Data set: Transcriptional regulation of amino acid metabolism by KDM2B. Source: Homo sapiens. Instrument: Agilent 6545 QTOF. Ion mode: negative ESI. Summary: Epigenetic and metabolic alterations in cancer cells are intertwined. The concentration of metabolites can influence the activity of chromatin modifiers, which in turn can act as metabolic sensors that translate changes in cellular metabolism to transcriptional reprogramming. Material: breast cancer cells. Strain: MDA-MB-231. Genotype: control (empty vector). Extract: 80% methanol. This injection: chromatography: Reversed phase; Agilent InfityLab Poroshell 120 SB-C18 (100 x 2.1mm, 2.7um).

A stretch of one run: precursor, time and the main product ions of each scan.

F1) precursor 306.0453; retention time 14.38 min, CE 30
dominant at m/z 174.0244, 175.0194, 287.0392, 288.0340, 289.0330.
intermediate at m/z 130.0167, 131.0125, 173.0275, 244.0254, 245.0231, 261.0438, 262.0386, 263.0347, 266.9869.

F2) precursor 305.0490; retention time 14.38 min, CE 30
dominant at m/z 173.0269, 174.0243, 175.0192, 287.0394, 288.0337.
intermediate at m/z 130.0167, 131.0122, 243.0302, 244.0261, 244.9825, 261.0433, 262.0385, 264.9877, 286.0410.

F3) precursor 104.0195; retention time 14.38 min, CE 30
dominant at m/z 57.9771, 69.9305, 83.9512.

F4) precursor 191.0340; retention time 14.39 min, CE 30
dominant at m/z 102.9473, 146.9373.
intermediate at m/z 58.9932, 87.9239, 130.0167.
minor at m/z 103.9191, 105.0158, 111.0075, 129.0199, 170.9855.

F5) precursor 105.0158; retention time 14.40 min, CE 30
dominant at m/z 53.0015, 56.0597, 62.4901, 67.9884, 70.7373, 71.5334, 97.7217.

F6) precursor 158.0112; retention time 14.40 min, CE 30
dominant at m/z 130.0167, 131.0124, 158.0108.
intermediate at m/z 102.9869, 114.9876, 129.0197.
minor at m/z 87.0052, 92.9947, 97.0644, 148.0263, 149.0238.

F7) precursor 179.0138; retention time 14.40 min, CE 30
dominant at m/z 132.0121, 133.0075.
intermediate at m/z 92.9947, 95.0123, 103.0008, 130.9924, 134.0276, 135.0236, 150.9525, 179.0132.
minor at m/z 60.9586, 125.8357.

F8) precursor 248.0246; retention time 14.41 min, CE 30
dominant at m/z 173.0266, 174.0240, 175.0191, 202.0195, 203.0145, 217.0353, 218.0310, 219.0267.
intermediate at m/z 102.9998, 130.0167, 131.0119, 201.0213, 220.0292, 228.9902.

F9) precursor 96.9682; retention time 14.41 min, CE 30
dominant at m/z 78.9575.
minor at m/z 79.9557.

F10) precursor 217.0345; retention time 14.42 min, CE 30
dominant at m/z 217.0360.
intermediate at m/z 86.0085, 87.0051, 172.0275.
minor at m/z 85.0125, 130.0167, 131.0123, 143.0349, 144.0315, 171.0312, 176.9972, 199.0251, 200.0190.

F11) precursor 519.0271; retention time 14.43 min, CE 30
dominant at m/z 297.6917, 314.9843, 328.9815, 334.9948, 354.9981, 375.0033, 394.9702, 398.9914, 418.9895, 438.9897, 458.9896.
intermediate at m/z 222.2504, 411.0032.

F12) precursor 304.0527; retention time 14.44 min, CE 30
dominant at m/z 173.0273, 174.0222, 261.0435, 286.0414, 287.0401.
intermediate at m/z 130.0167, 172.0297, 175.0196, 220.9831, 243.0309, 244.9831, 264.9884, 282.9825, 284.9934.
